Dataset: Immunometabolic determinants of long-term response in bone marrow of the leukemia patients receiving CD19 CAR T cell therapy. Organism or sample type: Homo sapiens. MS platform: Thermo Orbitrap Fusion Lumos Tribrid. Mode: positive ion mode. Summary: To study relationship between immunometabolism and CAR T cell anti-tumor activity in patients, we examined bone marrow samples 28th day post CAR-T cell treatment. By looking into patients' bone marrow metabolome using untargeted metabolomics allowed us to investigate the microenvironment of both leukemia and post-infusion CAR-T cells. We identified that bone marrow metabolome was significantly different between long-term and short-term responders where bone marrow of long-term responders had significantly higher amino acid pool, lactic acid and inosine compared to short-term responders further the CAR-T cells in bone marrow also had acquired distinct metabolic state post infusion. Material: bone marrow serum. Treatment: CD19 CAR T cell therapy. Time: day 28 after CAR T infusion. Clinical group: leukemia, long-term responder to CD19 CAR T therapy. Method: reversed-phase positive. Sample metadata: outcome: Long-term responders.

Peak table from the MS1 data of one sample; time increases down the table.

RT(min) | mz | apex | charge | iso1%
11.67 | 685.4352 | 6.2e5 | - | -
11.68 | 656.2261 | 5.4e6 | 1 | 64
11.68 | 371.1012 | 4.6e6 | 1 | 33
11.68 | 355.0700 | 4.3e6 | 1 | 28
11.68 | 615.4593 | 2.1e6 | - | -
11.68 | 445.1202 | 1.4e6 | - | -
11.68 | 248.0590 | 1.0e6 | - | -
11.68 | 429.0886 | 9.0e5 | - | -
11.68 | 794.5562 | 8.2e5 | - | -
11.68 | 814.7683 | 7.2e5 | - | -
11.68 | 744.9234 | 7.2e5 | - | -
11.68 | 765.5376 | 6.7e5 | - | -
11.68 | 718.5054 | 6.5e5 | - | -
11.68 | 586.5037 | 6.1e5 | - | -
11.69 | 593.4768 | 1.4e6 | 1 | 35
11.69 | 310.3106 | 1.2e6 | - | -
11.69 | 223.0638 | 1.1e6 | - | -
11.70 | 576.4702 | 6.1e5 | - | -
11.71 | 756.7315 | 9.4e5 | - | -
11.71 | 566.4105 | 8.0e5 | - | -
11.71 | 774.1419 | 7.6e5 | - | -
11.71 | 251.2006 | 7.4e5 | - | -
11.71 | 794.3540 | 7.0e5 | - | -
11.72 | 506.3321 | 7.5e5 | - | -
11.73 | 537.1916 | 1.5e6 | - | -
11.73 | 330.2276 | 1.4e6 | - | -
11.73 | 100.5128 | 9.8e5 | - | -
11.73 | 756.3293 | 6.4e5 | - | -
11.73 | 736.1177 | 6.3e5 | - | -
11.74 | 348.2381 | 1.1e6 | - | -
11.74 | 805.9639 | 9.3e5 | - | -
11.74 | 689.2874 | 6.4e5 | - | -
11.76 | 577.4824 | 4.7e6 | 1 | 41
11.76 | 279.2318 | 1.6e6 | - | -
11.76 | 547.4353 | 1.2e6 | - | -
11.76 | 526.4830 | 8.7e5 | - | -
11.76 | 756.5302 | 8.3e5 | 1 | 73
11.77 | 595.4933 | 2.9e6 | - | -
11.77 | 559.4720 | 2.0e6 | 1 | 41
11.77 | 569.4177 | 1.4e6 | - | -
11.77 | 689.4873 | 1.0e6 | - | -
11.77 | 465.3915 | 1.0e6 | - | -
11.77 | 723.5056 | 1.0e6 | - | -
11.77 | 350.2173 | 9.8e5 | - | -
11.77 | 652.4120 | 9.3e5 | - | -
11.77 | 768.1395 | 7.3e5 | - | -
11.77 | 794.5528 | 6.6e5 | - | -
11.78 | 640.5508 | 2.1e6 | 1 | 42
11.78 | 727.3128 | 8.8e5 | - | -
11.78 | 560.3429 | 8.1e5 | - | -
11.78 | 706.4960 | 7.9e5 | - | -
11.78 | 776.7448 | 7.5e5 | - | -
11.78 | 639.4566 | 7.5e5 | - | -
11.78 | 458.3113 | 6.3e5 | - | -
11.79 | 612.5196 | 2.3e6 | 1 | 42
11.79 | 651.4122 | 6.7e5 | - | -
11.81 | 596.4958 | 1.3e6 | - | -
11.81 | 747.5258 | 8.0e5 | - | -
11.81 | 557.4566 | 6.6e5 | - | -
11.81 | 752.5230 | 6.1e5 | - | -
11.82 | 748.5229 | 7.4e5 | - | -
11.84 | 121.9661 | 8.1e5 | - | -
11.84 | 797.1580 | 6.5e5 | - | -
11.85 | 141.9833 | 4.5e6 | - | -
11.85 | 568.4268 | 1.2e6 | - | -
11.85 | 111.5218 | 9.4e5 | - | -
11.85 | 806.1631 | 7.7e5 | - | -
11.86 | 505.4250 | 7.0e5 | - | -
11.86 | 492.3167 | 6.8e5 | - | -
11.86 | 835.1837 | 6.5e5 | - | -
11.87 | 769.8691 | 8.0e5 | - | -
11.87 | 779.2093 | 7.6e5 | - | -
11.87 | 834.8293 | 6.7e5 | - | -
11.87 | 523.4356 | 6.6e5 | - | -
11.88 | 1194.8151 | 2.0e6 | 1 | 84
11.89 | 723.5057 | 8.1e5 | - | -
11.89 | 512.2856 | 8.0e5 | - | -
11.90 | 519.4021 | 3.2e6 | - | -
11.90 | 178.2881 | 2.0e6 | - | -
11.90 | 435.3470 | 1.1e6 | - | -
11.90 | 518.3326 | 1.0e6 | - | -
11.90 | 199.1693 | 1.0e6 | - | -
11.90 | 163.1481 | 9.1e5 | - | -
11.90 | 862.8566 | 7.6e5 | - | -
11.91 | 377.2361 | 6.4e5 | - | -
11.92 | 181.1588 | 1.1e6 | - | -
11.92 | 522.3271 | 6.8e5 | - | -
11.93 | 542.4779 | 9.6e5 | - | -
11.93 | 421.2621 | 6.7e5 | - | -
11.93 | 352.2330 | 6.4e5 | - | -
11.94 | 473.3178 | 3.5e6 | 1 | 25
11.94 | 591.4597 | 1.6e6 | 1 | 50
11.94 | 478.3009 | 1.3e6 | - | -
11.94 | 423.2518 | 1.1e6 | - | -
11.94 | 486.3062 | 7.1e5 | - | -
11.94 | 518.3750 | 1.6e6 | - | -
11.94 | 800.3439 | 8.1e5 | 1 | 66
11.94 | 145.9855 | 7.7e5 | - | -
11.94 | 372.2744 | 6.6e5 | - | -
11.94 | 425.2505 | 6.4e5 | - | -
